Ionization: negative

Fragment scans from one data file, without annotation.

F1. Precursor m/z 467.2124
(119.0559,34)
(125.0226,100)
(235.1028,28)
(255.0256,29)
(268.0475,28)
(363.6941,43)

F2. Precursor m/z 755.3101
(227.0336,5)
(255.0305,22)
(284.0328,100)
(299.0205,7)
(314.0436,9)

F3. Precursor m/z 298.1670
(228.0439,51)
(255.0334,100)

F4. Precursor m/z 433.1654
(165.0269,42)
(195.0951,57)
(209.0718,56)
(223.0881,100)
(236.0638,40)
(251.0802,68)
(253.0931,49)
(269.0992,44)
(279.0711,39)
(281.0893,66)
(296.0846,40)
(309.0854,70)

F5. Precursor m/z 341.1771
(114.0428,92)
(123.0856,79)
(208.1736,79)
(224.0704,94)
(237.1779,100)
(283.1103,100)
(308.3639,49)

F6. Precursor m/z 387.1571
(107.0396,36)
(119.0536,18)
(122.0640,33)
(130.0317,54)
(152.0746,94)
(158.0217,40)
(162.0594,15)
(190.0536,100)
(222.0786,12)
(225.1148,9)
(243.0238,8)
(255.0328,10)
(271.0261,20)
(295.1154,9)

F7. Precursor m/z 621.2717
(183.1423,3)
(243.0298,2)
(269.0472,2)
(271.0250,28)
(285.0462,3)
(299.0199,100)
(300.0317,3)
(314.0439,58)

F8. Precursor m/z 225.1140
(136.0656,100)

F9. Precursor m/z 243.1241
(146.2849,46)
(190.2303,100)
(197.0086,60)

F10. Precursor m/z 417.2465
(133.9658,57)
(137.0972,56)
(160.2040,42)
(164.9490,57)
(169.8496,48)
(170.8466,80)
(201.0247,75)
(201.1917,41)
(227.0492,55)
(243.8559,43)
(269.3111,100)
(353.8682,65)
(384.6701,42)
(411.3343,44)

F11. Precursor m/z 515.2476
(125.0242,12)
(199.0359,7)
(215.0401,3)
(227.0287,9)
(242.0320,5)
(243.0373,40)
(255.0309,17)
(257.0502,5)
(270.0157,5)
(271.0253,66)
(285.0515,10)
(299.0244,100)
(300.0283,11)
(314.0392,12)

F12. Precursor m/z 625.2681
(165.1296,10)
(183.1401,100)
(227.1284,6)
(271.0209,3)
(299.0211,8)
(300.0161,3)
(315.0395,3)

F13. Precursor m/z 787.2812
(150.0325,90)
(152.0120,67)
(165.0566,100)
(195.0645,40)
(300.0275,19)
(339.0894,25)
(342.1153,17)
(354.1072,20)
(357.1365,51)
(359.1517,20)
(369.1344,29)
(399.0924,34)
(505.1900,30)
(535.1979,33)

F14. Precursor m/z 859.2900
(151.0061,2)
(227.0388,4)
(255.0308,17)
(284.0339,100)
(298.0493,4)
(307.0262,18)
(314.0447,2)
(325.0362,4)
(429.0838,3)
(561.1290,3)
(603.1361,8)

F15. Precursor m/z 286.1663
(110.0680,19)
(116.0891,100)
(130.0478,58)
(130.0854,45)
(131.0859,16)
(135.0545,18)
(150.1272,13)
(199.0482,15)
(242.1891,17)

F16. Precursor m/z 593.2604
(149.0259,4)
(164.0478,3)
(175.0052,10)
(190.0258,28)
(205.0474,26)
(223.0594,3)
(227.0370,4)
(255.0312,25)
(283.0255,100)
(298.0493,38)

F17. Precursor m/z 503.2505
(134.0418,7)
(149.0657,4)
(151.0014,5)
(165.0225,4)
(183.0466,4)
(211.0445,9)
(227.0354,11)
(240.0443,3)
(255.0298,56)
(271.0591,4)
(283.0262,100)
(297.0533,2)
(298.0498,16)
(301.0697,3)

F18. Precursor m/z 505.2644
(107.0273,24)
(133.0325,12)
(134.0414,55)
(149.0621,15)
(151.0043,100)
(164.0154,16)
(174.0339,10)
(177.0201,11)
(255.0280,10)
(271.0250,10)
(282.0532,22)
(286.0486,36)
(300.0339,12)
(301.0808,59)

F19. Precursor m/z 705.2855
(229.0985,9)
(243.1119,40)
(245.0929,15)
(255.1188,18)
(257.0946,100)
(259.1100,36)
(272.1186,45)
(275.1045,56)
(290.1268,25)
(299.0621,20)
(316.1086,19)
(331.1275,15)
(334.1167,24)
(349.1445,39)

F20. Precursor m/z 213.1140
(123.0739,55)
(151.1184,100)

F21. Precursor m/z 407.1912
(109.0712,93)
(113.0357,31)
(125.0241,100)
(229.1383,32)
(305.0840,41)

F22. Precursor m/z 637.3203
(160.0157,26)
(165.0188,35)
(175.0412,13)
(212.0486,11)
(240.0482,17)
(243.0602,13)
(255.0327,10)
(256.0376,11)
(271.0617,100)
(283.0246,24)
(284.0353,43)
(298.0475,16)
(299.0577,67)
(300.0333,10)

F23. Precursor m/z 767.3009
(163.0438,2)
(227.0359,8)
(255.0302,28)
(284.0342,100)
(300.0263,2)
(327.2168,2)
(503.3384,3)

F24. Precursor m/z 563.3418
(132.0223,40)
(134.0358,47)
(149.0671,8)
(160.0175,86)
(171.1153,10)
(175.0361,100)
(179.0391,10)
(184.1428,7)
(191.0726,25)
(193.0506,28)
(207.0778,19)
(212.1301,5)
(235.0649,10)
(303.2193,7)

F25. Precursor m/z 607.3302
(183.1436,4)
(243.0307,2)
(271.0261,29)
(285.0425,3)
(299.0202,100)
(314.0445,51)

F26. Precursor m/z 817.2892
(227.0377,3)
(255.0303,15)
(284.0335,100)
(561.1262,5)
(579.1402,7)

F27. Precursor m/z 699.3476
(151.0053,2)
(243.0321,4)
(255.0307,13)
(271.0274,31)
(299.0193,2)
(300.0278,100)

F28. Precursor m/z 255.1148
(121.0346,43)
(129.0426,41)
(134.0629,28)
(172.9938,30)
(181.0936,25)
(182.0696,71)
(195.0708,100)
(197.0794,60)
(199.0580,23)
(209.0508,26)
(213.0662,21)
(223.0726,34)
(224.0590,30)
(225.0640,30)

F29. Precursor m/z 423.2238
(101.0232,100)
(103.0412,32)
(125.0292,30)
(127.1169,28)
(137.8290,35)
(140.0159,31)
(149.9025,86)
(164.0393,42)
(183.7969,38)
(203.1133,33)
(205.0988,56)
(259.8016,31)
(274.1840,56)
(398.3646,32)

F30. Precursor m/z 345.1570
(119.0626,52)
(135.9336,63)
(137.0254,90)
(140.8283,54)
(147.9470,35)
(151.0700,88)
(165.9517,30)
(201.0307,54)
(252.8072,70)
(256.0587,100)
(301.1161,84)
(321.2308,54)
(323.9602,52)
(339.7675,57)

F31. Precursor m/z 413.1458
(110.0784,60)
(143.0571,84)
(193.0636,100)
(247.2193,99)
(255.1938,47)
(271.0259,60)
(281.0978,41)

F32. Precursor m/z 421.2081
(101.0318,100)
(112.0236,47)
(116.9379,45)
(121.9098,48)
(149.0259,37)
(158.8198,51)
(167.0570,55)
(186.8593,51)
(217.0423,66)
(220.0899,43)
(299.7690,54)
(363.0786,39)
(391.0679,51)
(411.9935,45)

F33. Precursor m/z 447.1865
(101.0281,8)
(109.0303,7)
(113.0287,8)
(121.0290,11)
(125.0345,100)
(135.0555,80)
(150.0362,41)
(150.8448,7)
(165.0521,17)
(227.0399,9)
(257.0462,14)
(271.0574,15)
(272.0672,16)
(287.0996,9)

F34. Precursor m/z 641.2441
(101.0237,17)
(125.0268,32)
(136.0602,31)
(151.0057,21)
(152.0214,19)
(152.0909,33)
(153.0943,36)
(187.1116,24)
(203.1163,21)
(231.1427,100)
(249.1631,19)
(250.1610,23)
(272.0337,20)
(300.0412,77)

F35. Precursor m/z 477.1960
(165.0195,2)
(199.0441,2)
(227.0362,4)
(243.0319,6)
(255.0313,2)
(271.0258,87)
(299.0210,100)
(314.0456,9)

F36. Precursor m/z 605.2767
(134.9829,25)
(148.9900,32)
(151.0112,16)
(152.9915,29)
(164.9867,49)
(206.9993,20)
(224.1909,18)
(225.0115,100)
(269.0519,23)
(287.2332,19)
(299.0444,42)
(322.0235,13)
(371.0692,16)
(399.0977,16)

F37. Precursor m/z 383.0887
(117.0353,8)
(117.9269,4)
(119.0501,18)
(145.0331,10)
(163.0059,3)
(182.0344,4)
(183.0462,11)
(185.0277,8)
(211.0440,11)
(227.0358,100)
(253.1094,4)
(255.0313,78)
(284.0234,4)
(285.0545,4)

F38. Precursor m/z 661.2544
(152.0169,21)
(299.0219,29)
(314.0448,24)
(370.1391,21)
(384.1246,14)
(386.1534,18)
(390.1443,19)
(398.1544,54)
(399.1178,25)
(412.1244,26)
(414.1486,88)
(430.1421,94)
(445.1644,100)
(448.1523,17)

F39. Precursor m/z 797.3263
(227.0375,6)
(255.0303,25)
(283.0295,2)
(284.0341,100)
(298.0509,3)
(299.0552,12)
(461.1080,2)

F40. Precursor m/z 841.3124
(227.0360,3)
(255.0305,15)
(284.0333,100)
(621.1450,2)

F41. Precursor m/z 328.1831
(118.0510,100)
(260.2314,31)

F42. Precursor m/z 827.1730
(255.0311,6)
(271.0253,13)
(299.0211,2)
(300.0280,100)
(637.1390,4)

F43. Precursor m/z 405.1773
(160.0590,100)
(200.0592,73)
(208.1011,56)
(221.9914,55)
(266.2035,40)
(341.3741,33)
(377.2740,31)

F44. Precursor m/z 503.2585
(122.0399,3)
(125.0249,3)
(183.1353,4)
(196.0552,4)
(212.0479,3)
(227.0390,11)
(239.0407,6)
(240.0510,8)
(255.0307,79)
(269.0468,26)
(283.0252,35)
(284.0338,100)
(297.0429,53)
(325.0999,3)

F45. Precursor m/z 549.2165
(101.0221,6)
(113.0333,6)
(117.0315,4)
(119.0500,100)
(125.0264,23)
(145.0311,7)
(159.0890,3)
(160.0605,4)
(163.0412,45)
(179.1053,3)
(183.1472,6)
(237.0970,3)
(255.0444,4)
(301.0782,3)

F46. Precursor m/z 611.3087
(135.0792,29)
(137.0990,29)
(139.0429,18)
(161.1039,70)
(163.0758,100)
(179.1093,49)
(193.1364,23)
(195.0706,20)
(197.1195,99)
(223.0986,54)
(271.2350,39)
(283.1127,49)
(295.0725,24)
(327.1661,20)

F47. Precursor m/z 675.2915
(255.0286,12)
(283.0257,99)
(298.0493,100)
(306.0237,3)
(321.0390,9)

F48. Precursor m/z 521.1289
(117.0345,7)
(118.0430,29)
(119.0497,26)
(132.0330,54)
(141.0370,34)
(160.0205,84)
(165.0305,6)
(175.0414,34)
(185.0228,100)
(193.0528,6)
(200.0163,22)
(201.1245,5)
(215.0436,8)
(498.0015,6)

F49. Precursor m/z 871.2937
(134.0328,5)
(160.0205,4)
(175.0412,5)
(193.0524,7)
(271.0242,9)
(283.0682,5)
(299.0211,100)
(314.0441,46)
(323.0204,6)
(461.1140,5)
(609.1511,4)
(633.1497,9)
(651.1650,15)

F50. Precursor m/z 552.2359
(113.0327,8)
(119.0628,9)
(132.0212,13)
(133.0314,67)
(136.0548,8)
(155.0185,7)
(156.0187,18)
(160.0178,70)
(175.0431,59)
(178.0319,18)
(193.0521,17)
(200.0102,100)
(215.0321,62)
(327.0869,6)

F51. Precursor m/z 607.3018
(255.0287,17)
(283.0252,100)
(298.0488,40)

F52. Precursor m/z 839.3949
(119.0542,5)
(145.0361,4)
(163.0441,4)
(227.0358,5)
(255.0301,21)
(271.0283,7)
(284.0334,100)
(298.0493,4)
(299.0222,60)
(314.0453,25)
(315.0418,4)
(431.1085,5)
(633.1614,4)
(651.1630,8)

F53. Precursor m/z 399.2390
(214.0443,33)
(227.2923,41)
(234.1045,30)
(240.0589,100)

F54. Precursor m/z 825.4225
(134.0383,69)
(149.0611,17)
(151.0382,7)
(160.0181,6)
(175.0403,11)
(178.0283,8)
(193.0526,100)
(299.0268,3)
(300.0295,15)
(314.0430,3)
(315.0508,3)
(327.1032,3)
(339.1319,4)
(357.1382,10)

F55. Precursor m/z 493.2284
(101.0271,97)
(113.0333,100)
(122.0702,38)
(131.0301,54)
(133.1489,37)
(145.0301,34)
(150.9624,36)
(196.0905,31)
(203.1053,59)
(209.1268,32)
(271.0340,43)
(353.1223,32)
(436.4519,39)
(467.2223,30)

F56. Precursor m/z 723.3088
(111.0825,5)
(113.0287,7)
(165.1298,49)
(183.1405,100)
(191.1113,5)
(209.1183,6)
(227.1276,7)
(239.1645,23)
(249.0620,14)
(267.0624,7)
(291.2008,5)
(327.2189,14)
(329.2320,5)
(473.2360,5)

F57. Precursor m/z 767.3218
(163.0401,3)
(227.0392,7)
(255.0303,29)
(284.0339,100)
(300.0242,4)
(503.3420,2)

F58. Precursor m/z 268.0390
(132.0221,12)
(154.0367,16)
(155.0560,17)
(167.0509,25)
(182.0354,44)
(183.0441,30)
(195.0533,90)
(210.0439,33)
(210.9895,18)
(211.0453,100)
(223.0416,48)
(239.0402,24)
(251.0404,11)
(251.0973,10)

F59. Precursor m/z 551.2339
(101.0319,35)
(125.0260,44)
(139.0473,21)
(159.0287,19)
(165.0158,23)
(189.1284,19)
(220.1285,23)
(233.1590,17)
(241.0616,14)
(263.1511,19)
(274.1188,100)
(284.0161,18)
(299.0579,31)

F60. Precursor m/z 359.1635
(111.0817,20)
(116.0529,100)
(128.1069,28)
(130.0668,11)
(141.0943,9)
(142.0652,94)
(142.1374,8)
(159.0963,20)
(203.0822,48)
(210.0863,18)
(252.9309,9)
(295.1382,28)
(328.2252,18)

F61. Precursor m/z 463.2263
(109.0305,6)
(121.0303,100)
(135.0462,44)
(149.0267,52)
(164.0501,17)
(183.1413,18)
(227.0715,13)
(243.0728,6)
(253.0564,18)
(256.0370,22)
(270.0573,6)
(271.0628,85)
(286.0826,12)
(301.1117,16)

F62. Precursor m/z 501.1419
(107.0189,25)
(119.0502,69)
(123.0457,42)
(125.0338,15)
(133.0325,38)
(134.0415,40)
(145.0313,17)
(153.0083,22)
(160.0345,40)
(167.0373,100)
(175.0399,20)
(177.0569,14)
(255.0325,30)
(283.0460,26)

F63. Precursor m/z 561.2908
(125.0257,5)
(132.0217,29)
(134.0372,7)
(160.0169,100)
(165.0184,3)
(175.0399,79)
(193.0536,5)
(243.0295,3)
(269.0320,3)
(271.0268,33)
(299.0225,83)
(314.0415,24)

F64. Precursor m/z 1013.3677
(134.0373,2)
(160.0181,3)
(175.0449,2)
(193.0523,7)
(283.0263,15)
(298.0488,100)
(339.0503,2)
(353.0736,3)
(617.1501,24)
(635.1631,23)

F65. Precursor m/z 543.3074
(125.0250,100)
(137.0317,16)
(160.0440,16)
(176.0037,84)
(191.0361,41)
(203.0428,14)
(255.0396,27)
(257.1281,17)
(273.0357,15)
(300.0284,43)
(301.0364,37)
(306.0161,83)
(324.0202,27)
(339.0487,70)

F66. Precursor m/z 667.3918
(108.0409,8)
(145.0286,9)
(152.0114,51)
(241.0723,6)
(241.1077,11)
(253.1056,5)
(255.0302,14)
(267.1176,18)
(271.0326,6)
(272.0341,6)
(283.0259,62)
(298.0500,100)
(399.1067,12)
(417.1043,24)

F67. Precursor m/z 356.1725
(102.0597,47)
(116.0496,58)
(128.0377,98)
(130.0724,81)
(144.0560,35)
(146.0461,39)
(147.9519,51)
(149.0587,39)
(160.0835,38)
(171.1096,85)
(215.0613,42)
(221.0883,100)
(266.1186,58)
(323.1666,66)

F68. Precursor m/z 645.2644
(136.0784,6)
(203.0584,3)
(214.1359,21)
(229.0968,16)
(230.1197,4)
(241.0962,10)
(242.0983,28)
(255.0290,3)
(257.1330,100)
(283.0285,3)
(285.0415,5)
(298.0420,4)
(301.1208,3)
(307.0248,3)

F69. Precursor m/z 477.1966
(165.0197,3)
(183.1408,9)
(199.0395,3)
(215.0351,2)
(227.0351,4)
(243.0301,7)
(254.0227,2)
(255.0305,2)
(271.0251,86)
(299.0197,100)
(314.0443,10)

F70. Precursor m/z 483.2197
(119.0448,36)
(147.0480,15)
(161.0666,12)
(163.0392,20)
(164.0741,21)
(180.0633,33)
(183.1138,11)
(211.0434,30)
(239.0333,100)
(265.2286,17)
(267.0304,39)
(282.0695,9)
(283.2146,9)
(309.1095,10)

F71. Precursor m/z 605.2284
(134.0369,100)
(149.0614,32)
(160.0277,16)
(174.0637,11)
(178.0293,41)
(186.1422,14)
(193.0529,93)
(225.0128,23)
(271.0282,16)
(283.0316,35)
(291.1080,9)
(298.0481,55)
(314.0400,12)
(361.2995,17)

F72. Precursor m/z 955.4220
(299.0240,9)
(314.0448,100)
(477.1040,23)

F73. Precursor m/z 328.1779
(122.0110,42)
(127.0040,51)
(136.0759,42)
(146.1205,51)
(160.1938,95)
(194.9022,73)
(227.1352,68)
(228.8025,100)
(260.0180,69)

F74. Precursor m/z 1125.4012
(299.0205,6)
(314.0438,100)
(477.1035,4)
(519.1132,59)

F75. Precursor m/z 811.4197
(227.0384,4)
(255.0305,22)
(284.0333,100)
(621.1578,3)

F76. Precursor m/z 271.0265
(109.0313,49)
(132.0268,18)
(133.0331,100)
(143.0492,61)
(145.0264,37)
(157.0333,25)
(159.0455,19)
(169.0370,30)
(171.0525,22)
(186.0348,17)
(189.0264,17)
(197.0209,16)
(198.0386,31)
(226.0288,24)

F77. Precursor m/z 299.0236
(109.0297,21)
(133.0310,100)
(145.0303,26)
(170.0372,25)
(171.0466,22)
(173.0397,17)
(175.0415,17)
(197.0209,18)
(198.0289,32)
(199.0417,47)
(201.0303,18)
(212.0549,27)
(215.0347,18)
(226.0273,24)

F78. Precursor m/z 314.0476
(133.0306,43)
(143.0559,18)
(145.0346,22)
(154.0403,18)
(157.0315,25)
(171.0453,47)
(197.0223,24)
(198.0287,33)
(199.0284,84)
(215.0285,42)
(226.0310,39)
(242.0175,27)
(243.0341,24)
(271.0277,100)

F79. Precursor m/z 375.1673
(149.0232,5)
(183.1310,100)
(209.1149,4)
(264.1451,8)
(333.7856,8)
(337.2812,15)
(348.7221,4)

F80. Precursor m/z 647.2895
(101.0282,7)
(113.0285,7)
(125.0261,48)
(183.1430,7)
(252.0846,7)
(267.1144,100)
(283.0254,27)
(291.1163,10)
(298.0545,8)
(299.0160,7)
(311.1230,8)
(375.1574,11)
(389.1707,28)
(433.1942,8)

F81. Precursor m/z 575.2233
(119.0496,100)
(161.1011,10)
(163.0415,53)
(171.9617,4)
(187.1196,7)
(189.1044,6)
(203.1372,3)
(227.0378,3)
(255.0361,10)
(283.0401,19)
(284.0345,3)
(298.0485,9)
(299.0584,11)
(362.4160,3)

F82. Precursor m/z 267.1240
(182.0369,82)
(206.5994,100)

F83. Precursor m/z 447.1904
(125.0278,17)
(208.1813,9)
(255.0398,10)
(267.0833,9)
(268.2090,25)
(269.0463,15)
(274.1825,9)
(275.7478,8)
(287.2248,100)
(288.9667,8)
(310.0455,6)
(412.8456,8)

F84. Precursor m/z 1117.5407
(165.0220,3)
(271.0614,3)
(283.0260,4)
(297.0397,3)
(298.0484,21)
(299.0558,94)
(306.0126,2)
(321.0384,89)
(443.0973,100)
(503.1266,3)
(1117.5471,2)

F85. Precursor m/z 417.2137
(195.1375,88)
(234.1573,61)
(246.2184,100)

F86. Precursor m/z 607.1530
(160.0177,5)
(175.0327,2)
(255.0249,3)
(269.0454,100)
(283.0247,14)
(298.0592,2)
(299.0589,8)

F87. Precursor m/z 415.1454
(111.0980,41)
(114.9913,56)
(146.0511,42)
(148.8514,74)
(160.8954,53)
(167.0519,100)
(176.0918,79)
(178.0435,47)
(180.7816,53)
(196.0720,62)
(202.9864,66)
(214.8293,48)
(238.9977,44)
(268.0359,62)

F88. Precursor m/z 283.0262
(117.0358,88)
(129.0336,15)
(141.0415,31)
(154.0553,30)
(171.0451,17)
(182.0412,100)
(183.0453,18)
(185.0269,23)
(199.0357,14)
(210.0304,12)
(211.0413,17)
(226.0298,27)
(227.0310,32)
(255.0416,18)

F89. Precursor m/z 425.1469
(123.0549,14)
(137.0231,100)
(165.1273,11)
(175.0868,9)

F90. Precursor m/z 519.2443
(165.0199,3)
(199.0385,3)
(226.0265,2)
(227.0356,3)
(243.0310,7)
(254.0229,2)
(255.0274,2)
(269.0430,4)
(271.0238,65)
(285.0397,3)
(297.0416,6)
(299.0192,100)
(314.0442,17)

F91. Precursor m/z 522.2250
(131.0409,10)
(147.0409,8)
(157.0785,8)
(164.0738,10)
(165.0187,9)
(227.0378,9)
(255.0290,48)
(269.0535,8)
(271.0607,7)
(283.0259,100)
(298.0501,16)
(299.0538,17)
(306.0218,13)
(321.0404,8)
